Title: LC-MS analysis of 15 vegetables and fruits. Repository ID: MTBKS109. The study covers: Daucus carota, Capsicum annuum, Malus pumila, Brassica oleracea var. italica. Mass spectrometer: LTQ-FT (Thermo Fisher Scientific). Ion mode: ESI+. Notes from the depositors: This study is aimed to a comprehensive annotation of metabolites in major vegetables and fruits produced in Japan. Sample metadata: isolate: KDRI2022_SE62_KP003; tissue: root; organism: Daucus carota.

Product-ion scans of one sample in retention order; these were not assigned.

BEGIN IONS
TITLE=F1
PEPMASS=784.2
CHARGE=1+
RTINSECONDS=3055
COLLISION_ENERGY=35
647.1 100
646.0 43
485.0 19
484.0 15
410.2 12
355.1 11
409.3 11
356.0 9
767.1 9
466.2 7
500.2 6
699.1 6
294.0 4
440.9 4
246.0 3
572.2 3
501.2 3
320.9 3
722.0 3
617.0 2
336.7 2
731.0 2
END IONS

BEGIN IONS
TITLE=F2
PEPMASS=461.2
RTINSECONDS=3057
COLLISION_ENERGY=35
443.1 100
323.2 91
387.2 59
195.0 56
425.1 28
395.7 22
425.8 21
399.0 20
410.9 19
291.4 19
213.1 19
414.6 17
162.0 12
415.2 12
394.4 11
297.5 10
299.1 10
372.9 10
330.0 10
427.2 10
256.2 9
423.2 9
END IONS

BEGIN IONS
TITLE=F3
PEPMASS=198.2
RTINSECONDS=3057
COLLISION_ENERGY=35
97.0 100
82.9 90
106.9 58
80.8 52
121.0 50
68.8 48
94.8 45
93.0 38
180.0 36
114.0 32
111.0 30
99.7 30
128.0 21
71.9 19
70.9 18
78.9 17
66.8 17
85.9 15
124.9 15
163.1 13
134.9 13
156.1 12
END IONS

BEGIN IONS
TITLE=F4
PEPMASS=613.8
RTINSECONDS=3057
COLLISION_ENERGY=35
595.4 100
569.2 82
567.0 42
596.2 39
555.0 22
365.2 21
573.1 19
343.2 17
523.7 16
551.4 16
228.1 15
550.2 13
527.3 13
516.2 13
449.4 13
553.1 12
428.8 11
373.6 11
597.1 11
524.7 11
534.3 10
568.1 10
END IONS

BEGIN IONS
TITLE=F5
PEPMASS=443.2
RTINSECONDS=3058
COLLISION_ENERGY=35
425.2 100
195.0 37
399.3 31
384.2 26
367.4 25
420.1 23
295.2 21
407.1 17
311.1 17
349.3 15
309.5 15
386.8 15
363.4 14
281.1 14
425.8 14
307.4 14
400.3 14
424.5 13
332.2 12
415.2 11
369.1 11
270.0 11
END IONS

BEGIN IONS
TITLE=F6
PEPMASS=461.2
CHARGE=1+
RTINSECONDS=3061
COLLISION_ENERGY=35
396.3 100
443.2 77
429.4 55
425.0 49
386.1 39
323.1 39
423.8 36
177.3 35
299.2 30
195.2 26
366.8 25
212.9 24
313.3 21
247.3 20
416.6 20
415.0 19
341.2 19
248.8 18
288.3 18
417.4 18
452.2 17
291.0 16
END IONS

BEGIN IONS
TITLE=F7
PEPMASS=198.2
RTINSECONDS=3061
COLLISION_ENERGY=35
96.9 100
82.8 99
121.0 61
107.0 55
80.9 53
94.9 52
68.9 51
92.9 49
99.9 43
114.0 35
78.9 33
128.1 32
180.1 31
110.9 28
71.8 22
125.0 20
85.9 20
70.9 17
66.9 16
108.9 13
156.2 13
110.2 12
END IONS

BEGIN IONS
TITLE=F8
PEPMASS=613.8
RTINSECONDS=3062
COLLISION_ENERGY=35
595.2 100
567.3 64
568.3 44
596.4 44
569.2 40
553.8 38
467.6 37
387.5 35
555.2 33
472.1 33
353.0 27
228.4 26
356.2 24
515.9 24
604.2 22
357.2 22
450.3 22
551.3 21
573.8 20
577.8 20
570.6 18
343.3 17
END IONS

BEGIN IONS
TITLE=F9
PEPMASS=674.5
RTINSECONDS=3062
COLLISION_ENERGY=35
655.9 100
656.5 77
635.4 66
309.6 65
612.4 59
387.1 51
599.4 49
625.6 48
503.6 29
238.7 27
617.2 26
627.9 22
611.0 22
489.4 21
493.9 18
606.3 18
271.0 18
356.2 13
END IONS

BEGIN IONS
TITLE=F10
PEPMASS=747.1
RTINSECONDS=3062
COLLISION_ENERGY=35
681.5 100
719.5 61
608.1 47
493.2 43
474.3 37
365.2 34
268.2 27
489.5 24
706.6 22
634.7 22
683.1 21
711.3 21
684.4 20
419.1 20
491.1 19
626.2 19
667.9 19
563.3 17
692.7 17
462.3 17
555.1 15
625.4 13
END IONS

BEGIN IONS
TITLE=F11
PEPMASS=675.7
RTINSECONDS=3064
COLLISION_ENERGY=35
643.2 100
657.2 59
644.2 17
494.3 16
638.5 16
625.9 14
629.6 12
625.0 10
660.5 10
647.6 9
465.9 8
639.6 8
600.7 7
547.5 7
407.2 7
557.1 7
645.2 6
274.9 6
612.2 5
435.2 5
616.5 5
592.9 5
END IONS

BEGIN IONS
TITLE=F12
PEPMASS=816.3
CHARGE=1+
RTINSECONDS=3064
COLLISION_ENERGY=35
516.0 100
498.1 30
678.0 29
369.1 21
441.1 10
308.1 9
387.0 9
423.0 6
803.6 4
486.0 3
353.1 3
371.1 3
415.1 2
289.2 2
531.4 2
357.0 2
654.5 2
290.0 2
309.4 2
769.9 2
798.5 2
276.4 2
END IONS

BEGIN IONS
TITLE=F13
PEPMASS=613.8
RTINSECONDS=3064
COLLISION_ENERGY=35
592.7 100
577.2 81
595.3 69
596.2 50
515.2 49
593.4 47
446.4 43
441.6 40
522.7 31
552.3 28
308.0 28
354.9 27
485.3 27
256.2 27
559.6 25
477.4 23
343.0 21
495.1 20
527.5 20
397.6 20
371.2 18
570.2 18
END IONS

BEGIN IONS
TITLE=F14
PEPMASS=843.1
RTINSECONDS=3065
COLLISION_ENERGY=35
681.2 100
825.1 99
718.5 97
757.6 89
833.3 71
481.1 47
688.1 45
705.2 41
665.5 40
326.2 39
824.3 34
785.2 27
807.4 27
622.9 26
507.8 22
593.7 16
743.5 14
438.6 14
784.6 13
650.9 9
END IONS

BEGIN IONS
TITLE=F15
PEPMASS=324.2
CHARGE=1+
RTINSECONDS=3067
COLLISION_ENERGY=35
268.1 100
212.1 3
306.0 2
END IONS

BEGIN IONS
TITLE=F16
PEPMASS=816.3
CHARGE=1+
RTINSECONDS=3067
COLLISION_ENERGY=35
516.0 100
369.1 31
498.2 26
677.7 21
678.3 17
308.2 9
440.9 7
387.1 5
423.3 4
371.2 3
486.2 3
798.4 3
551.8 3
567.1 2
736.3 2
773.5 2
294.2 2
687.3 2
801.7 2
797.6 1
769.5 1
772.7 1
END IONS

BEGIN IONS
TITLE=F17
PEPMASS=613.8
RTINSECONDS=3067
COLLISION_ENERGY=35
578.5 100
595.3 84
569.6 28
585.7 21
553.8 20
570.3 19
351.1 18
485.2 18
596.1 17
596.7 17
420.3 17
564.3 16
477.0 15
498.0 15
581.5 14
527.5 13
480.1 13
289.1 13
549.4 12
541.6 12
347.5 11
560.7 11
END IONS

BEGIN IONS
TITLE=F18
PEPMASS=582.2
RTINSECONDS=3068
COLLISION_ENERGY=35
442.1 100
264.2 31
564.0 3
563.1 2
540.9 1
558.9 1
316.3 1
282.1 1
370.1 1
429.1 1
END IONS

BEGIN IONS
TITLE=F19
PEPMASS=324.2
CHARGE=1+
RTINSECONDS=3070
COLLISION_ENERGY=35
268.1 100
212.1 3
306.1 1
END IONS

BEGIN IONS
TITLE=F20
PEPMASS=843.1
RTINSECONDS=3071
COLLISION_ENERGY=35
799.7 100
797.5 62
741.9 57
700.1 35
796.9 31
578.7 30
630.0 26
650.2 23
798.4 16
754.8 16
679.9 15
817.9 15
804.9 15
766.9 14
367.2 12
569.9 12
781.3 12
366.2 12
650.9 7
783.3 7
575.8 7
END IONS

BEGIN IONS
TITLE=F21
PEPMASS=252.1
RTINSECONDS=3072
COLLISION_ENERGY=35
243.0 100
234.0 35
211.0 23
207.1 7
150.9 7
205.9 5
194.1 5
210.2 5
235.6 3
192.2 3
166.0 3
228.9 3
224.1 3
191.4 2
215.9 2
248.3 2
177.8 2
76.8 2
188.1 2
152.2 2
222.1 2
181.9 2
END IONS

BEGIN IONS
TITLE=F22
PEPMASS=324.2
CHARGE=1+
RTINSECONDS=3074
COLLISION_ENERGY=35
268.1 100
212.1 3
306.1 2
END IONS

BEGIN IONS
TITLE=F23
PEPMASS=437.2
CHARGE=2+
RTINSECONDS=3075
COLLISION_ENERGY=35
363.8 100
372.6 88
428.1 25
399.6 17
566.2 13
419.2 9
390.9 8
178.8 8
355.3 7
283.7 7
373.3 6
321.3 6
162.0 5
299.9 4
597.3 4
308.1 4
567.3 4
400.3 4
362.6 4
418.5 3
743.1 3
354.3 2
END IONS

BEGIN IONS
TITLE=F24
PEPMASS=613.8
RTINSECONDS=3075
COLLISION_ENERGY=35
523.3 100
596.2 79
595.3 77
569.1 76
468.3 75
527.5 61
517.1 59
440.5 54
578.1 50
409.2 50
581.5 48
516.2 47
436.3 42
360.4 40
505.5 38
531.6 37
456.3 35
448.2 34
462.3 34
554.2 29
551.6 28
342.7 27
END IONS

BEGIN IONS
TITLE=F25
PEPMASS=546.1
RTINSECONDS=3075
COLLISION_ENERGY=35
348.9 100
528.3 11
162.9 6
527.1 4
169.0 3
511.2 2
349.6 2
303.2 2
342.9 2
381.3 2
384.2 2
411.2 2
529.1 2
285.2 2
501.5 1
512.8 1
383.0 1
217.0 1
305.2 1
499.8 1
464.5 1
301.2 1
END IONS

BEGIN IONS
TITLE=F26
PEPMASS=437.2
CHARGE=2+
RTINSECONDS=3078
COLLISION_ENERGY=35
363.7 100
372.8 71
428.1 24
566.2 20
399.7 18
390.9 8
283.7 8
419.4 8
321.2 7
308.0 7
179.0 7
299.3 5
161.9 5
405.6 4
335.2 4
428.7 3
567.3 3
599.6 2
354.9 2
582.1 2
368.2 2
339.4 2
END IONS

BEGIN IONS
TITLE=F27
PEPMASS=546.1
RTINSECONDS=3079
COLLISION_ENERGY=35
349.1 100
528.0 6
500.7 4
509.4 3
526.8 3
169.0 2
464.1 2
342.9 2
162.8 1
170.0 1
313.0 1
186.2 1
503.6 1
412.1 1
401.4 1
510.5 1
505.0 1
END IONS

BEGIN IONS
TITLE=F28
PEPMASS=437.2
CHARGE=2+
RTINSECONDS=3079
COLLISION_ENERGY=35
363.8 100
372.7 87
428.1 22
399.8 22
566.2 14
428.7 12
321.2 12
373.8 8
364.7 7
161.9 5
567.3 5
283.6 4
179.1 4
419.2 3
597.3 3
308.1 3
130.0 3
392.1 3
299.4 3
420.1 3
582.0 2
355.4 2
END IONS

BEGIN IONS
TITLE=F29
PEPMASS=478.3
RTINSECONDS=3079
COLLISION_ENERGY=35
194.9 100
460.3 38
284.1 37
461.2 28
425.4 27
442.7 26
177.1 21
434.4 20
415.3 20
419.4 16
231.1 16
407.2 16
420.2 15
387.1 15
255.1 13
305.1 12
252.7 12
433.2 12
197.0 12
359.3 11
397.2 9
171.0 9
END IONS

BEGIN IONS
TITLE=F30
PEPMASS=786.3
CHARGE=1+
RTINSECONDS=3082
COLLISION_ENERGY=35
486.1 100
468.2 48
648.2 38
339.1 25
308.0 8
357.0 8
647.5 6
393.2 6
456.2 6
410.9 5
264.1 3
548.8 2
341.0 2
246.1 2
411.5 1
657.3 1
639.5 1
656.6 1
764.5 1
728.0 1
247.0 1
END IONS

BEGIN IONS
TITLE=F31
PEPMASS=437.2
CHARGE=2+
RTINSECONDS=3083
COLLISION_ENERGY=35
363.8 100
372.7 96
428.2 48
399.6 21
566.1 19
321.2 11
391.0 10
419.2 10
582.2 8
283.6 7
400.2 6
299.9 5
428.9 5
308.1 5
405.6 4
161.8 4
178.9 3
144.9 3
392.0 3
548.4 3
335.6 3
419.8 3
END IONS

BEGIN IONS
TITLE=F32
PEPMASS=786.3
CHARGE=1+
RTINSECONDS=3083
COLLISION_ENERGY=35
486.1 100
487.0 98
649.2 89
469.1 54
468.0 49
648.2 48
339.2 35
340.2 28
411.7 19
357.0 16
457.2 13
393.1 12
456.2 12
265.1 10
358.0 10
308.2 9
773.5 7
412.3 6
309.2 6
751.6 6
247.1 5
690.4 5
END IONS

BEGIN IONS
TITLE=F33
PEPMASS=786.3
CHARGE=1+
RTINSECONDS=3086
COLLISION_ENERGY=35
486.1 100
648.0 56
468.1 48
339.0 26
393.1 10
357.1 9
456.2 8
411.1 8
308.1 5
713.6 2
327.2 2
264.1 2
323.2 2
246.9 2
231.0 1
311.2 1
END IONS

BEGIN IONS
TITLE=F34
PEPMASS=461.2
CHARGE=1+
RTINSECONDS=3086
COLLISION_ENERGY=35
443.2 100
177.2 33
213.0 33
417.3 28
195.1 18
323.2 16
407.5 16
425.4 12
440.7 11
375.1 10
299.2 10
415.2 9
363.2 8
226.9 6
373.1 6
329.2 6
231.0 5
399.6 5
324.3 5
249.2 4
445.2 4
215.1 4
END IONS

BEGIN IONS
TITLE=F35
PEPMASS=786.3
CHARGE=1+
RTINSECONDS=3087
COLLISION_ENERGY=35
486.0 100
487.0 95
648.9 60
468.2 52
339.2 39
469.2 33
648.1 26
357.0 15
340.2 14
393.1 13
308.1 8
751.7 8
394.1 7
456.0 7
457.1 6
769.1 6
412.1 6
411.1 5
358.1 5
264.3 4
309.1 3
752.8 3
END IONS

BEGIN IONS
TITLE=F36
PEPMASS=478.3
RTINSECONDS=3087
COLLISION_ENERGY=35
460.3 100
195.0 90
442.1 87
461.1 77
435.2 56
284.2 44
397.2 26
433.2 24
324.3 24
436.8 23
181.1 23
378.3 22
384.6 20
355.3 17
370.2 17
176.9 16
337.7 16
233.0 15
424.8 15
366.3 14
391.2 12
304.1 12
END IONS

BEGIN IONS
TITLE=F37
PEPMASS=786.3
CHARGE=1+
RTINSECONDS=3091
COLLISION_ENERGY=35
486.1 100
648.0 59
468.1 50
339.2 29
308.1 12
411.0 11
393.2 10
357.2 7
456.1 7
231.2 2
341.1 2
264.0 2
450.1 1
657.0 1
247.2 1
290.0 1
618.1 1
END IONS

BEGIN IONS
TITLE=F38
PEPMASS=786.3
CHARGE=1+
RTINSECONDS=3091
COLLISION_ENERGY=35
487.1 100
486.0 96
649.1 65
469.1 50
468.1 47
648.0 45
339.1 41
340.1 16
411.1 14
456.1 11
357.1 9
358.1 9
393.1 9
394.1 9
309.2 8
308.1 7
457.1 7
412.2 6
264.0 4
451.3 3
657.3 3
658.1 3
END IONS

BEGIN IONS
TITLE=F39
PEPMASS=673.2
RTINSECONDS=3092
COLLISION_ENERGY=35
651.2 100
655.3 62
654.5 53
516.4 46
552.3 46
525.5 31
369.1 25
606.1 20
593.0 20
493.2 18
609.7 18
291.2 18
619.0 18
511.2 17
612.5 17
302.2 17
344.0 13
622.9 13
632.1 12
568.1 10
441.4 9
395.9 9
END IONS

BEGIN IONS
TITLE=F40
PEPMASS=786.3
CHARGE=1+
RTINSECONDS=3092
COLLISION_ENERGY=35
649.7 100
488.1 65
487.1 52
470.2 40
469.2 36
486.1 22
341.1 17
340.2 15
468.2 13
769.7 13
394.1 11
648.1 11
339.2 8
413.3 7
775.3 7
395.0 7
411.0 7
393.2 5
412.1 5
634.9 5
310.1 5
266.4 5
END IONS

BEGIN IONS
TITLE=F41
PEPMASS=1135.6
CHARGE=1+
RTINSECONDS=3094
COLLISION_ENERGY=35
781.0 100
1086.1 88
813.8 64
1025.0 41
920.4 27
608.3 14
END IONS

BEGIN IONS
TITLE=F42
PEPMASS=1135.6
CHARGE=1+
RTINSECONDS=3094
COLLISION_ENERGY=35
970.5 100
608.7 51
1119.0 36
1045.7 35
873.2 21
END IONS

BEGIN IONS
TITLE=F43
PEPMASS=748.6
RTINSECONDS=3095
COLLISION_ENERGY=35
694.2 100
726.1 58
551.5 56
368.2 54
420.5 51
730.6 49
550.3 39
720.5 38
704.6 33
713.2 32
655.5 28
686.1 26
675.5 24
344.0 22
602.5 21
394.9 21
628.3 18
635.3 16
603.5 14
712.5 14
499.6 13
650.1 12
END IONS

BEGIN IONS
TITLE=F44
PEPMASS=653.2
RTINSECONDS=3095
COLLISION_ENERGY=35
635.2 100
323.3 73
295.2 45
623.0 44
606.6 36
643.8 34
217.3 31
311.3 30
599.2 29
636.8 29
562.0 25
325.1 23
617.4 22
429.3 22
633.3 21
427.0 20
562.6 15
634.2 15
251.1 14
437.1 14
417.4 14
405.2 13
END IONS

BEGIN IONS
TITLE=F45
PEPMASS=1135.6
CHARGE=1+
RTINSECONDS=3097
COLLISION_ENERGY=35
1058.1 100
1116.3 64
1101.2 57
1091.6 47
1030.6 47
973.3 38
1049.6 30
1112.1 28
1047.2 14
END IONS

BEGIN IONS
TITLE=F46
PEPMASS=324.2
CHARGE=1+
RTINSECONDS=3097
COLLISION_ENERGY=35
268.1 100
212.0 3
306.1 1
END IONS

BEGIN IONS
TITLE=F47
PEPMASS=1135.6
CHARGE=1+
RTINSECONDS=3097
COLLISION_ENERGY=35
999.7 100
1126.4 95
1119.9 52
1016.7 46
822.5 44
1099.1 42
900.3 25
976.2 24
END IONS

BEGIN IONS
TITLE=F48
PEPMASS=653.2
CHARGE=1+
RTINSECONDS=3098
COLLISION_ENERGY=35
635.1 100
323.1 47
347.3 28
313.0 24
311.1 24
633.3 22
325.3 22
636.3 20
623.0 19
611.1 18
605.2 18
590.0 12
437.1 12
460.5 11
287.6 9
592.3 9
644.1 9
490.6 9
371.2 8
593.2 8
606.8 8
449.0 7
END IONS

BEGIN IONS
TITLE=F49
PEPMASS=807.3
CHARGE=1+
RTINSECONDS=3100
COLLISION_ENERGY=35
775.3 100
613.2 23
645.2 13
684.0 5
652.3 3
757.5 2
490.3 1
448.3 1
644.5 1
END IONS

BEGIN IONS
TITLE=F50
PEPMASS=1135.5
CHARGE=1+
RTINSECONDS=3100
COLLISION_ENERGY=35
1096.7 100
997.2 45
1042.6 40
1092.3 36
1036.7 23
774.8 18
537.5 14
926.0 10
832.5 8
1062.9 8
END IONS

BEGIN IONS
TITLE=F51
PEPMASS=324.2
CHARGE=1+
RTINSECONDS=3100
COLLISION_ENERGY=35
268.1 100
212.1 3
END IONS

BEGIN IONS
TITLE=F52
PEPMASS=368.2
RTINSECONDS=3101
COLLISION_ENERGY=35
333.0 100
231.0 60
315.0 52
248.9 47
350.2 32
332.4 24
126.9 11
327.2 11
266.0 7
308.0 7
351.3 6
330.8 5
104.7 4
247.6 3
322.8 3
306.0 3
321.9 3
356.4 2
243.9 2
280.4 2
345.4 2
175.3 2
END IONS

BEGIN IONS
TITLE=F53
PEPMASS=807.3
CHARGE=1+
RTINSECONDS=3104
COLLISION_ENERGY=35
775.3 100
613.1 23
645.2 15
684.2 5
652.3 3
490.3 1
END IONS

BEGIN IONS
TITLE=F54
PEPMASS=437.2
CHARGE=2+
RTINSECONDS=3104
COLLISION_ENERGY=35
372.7 100
363.8 70
428.3 25
566.2 22
399.9 15
321.1 13
308.1 8
419.2 8
178.9 7
390.9 6
162.0 4
283.7 4
355.3 4
597.3 3
299.6 3
567.3 3
354.3 3
293.2 3
129.9 3
145.0 3
548.3 2
598.2 2
END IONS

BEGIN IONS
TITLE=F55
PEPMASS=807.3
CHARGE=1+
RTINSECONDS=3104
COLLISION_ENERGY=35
776.3 100
775.3 77
613.2 26
614.3 19
645.2 13
646.2 12
684.2 5
652.2 5
685.3 4
522.2 2
653.2 2
492.2 2
490.3 2
758.3 1
491.2 1
448.4 1
399.2 1
461.1 1
END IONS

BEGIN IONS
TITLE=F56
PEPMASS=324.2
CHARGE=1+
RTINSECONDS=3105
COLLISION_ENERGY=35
268.1 100
212.1 3
306.2 1
END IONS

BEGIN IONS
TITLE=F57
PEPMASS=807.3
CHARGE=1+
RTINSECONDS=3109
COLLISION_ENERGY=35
775.2 100
613.3 27
645.3 14
684.2 6
652.2 5
490.2 2
522.2 1
757.4 1
731.0 1
776.0 1
END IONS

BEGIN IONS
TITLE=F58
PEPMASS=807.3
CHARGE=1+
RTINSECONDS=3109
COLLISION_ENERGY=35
776.4 100
775.4 68
613.2 24
614.3 17
646.2 14
645.2 8
685.2 6
684.3 6
789.7 3
461.2 2
652.3 2
653.2 2
757.5 1
490.3 1
742.6 1
758.3 1
492.7 1
END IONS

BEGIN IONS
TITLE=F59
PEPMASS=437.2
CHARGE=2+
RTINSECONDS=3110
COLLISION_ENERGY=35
372.7 100
363.8 93
428.3 52
566.2 25
399.7 21
321.0 13
308.0 11
390.8 10
418.3 7
179.0 6
419.4 6
615.4 4
162.0 4
405.8 4
144.9 4
274.5 3
368.1 3
582.3 3
377.6 3
355.3 3
600.2 3
300.2 3
END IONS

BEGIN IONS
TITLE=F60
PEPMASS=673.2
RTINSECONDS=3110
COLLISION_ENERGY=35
654.9 100
620.9 96
593.3 40
511.1 36
639.2 36
433.1 31
492.2 24
610.9 19
640.4 17
649.8 16
655.6 16
467.2 13
563.6 12
565.0 11
347.3 11
552.5 9
487.2 8
318.2 7
637.1 6
547.8 6
331.0 5
518.4 4
END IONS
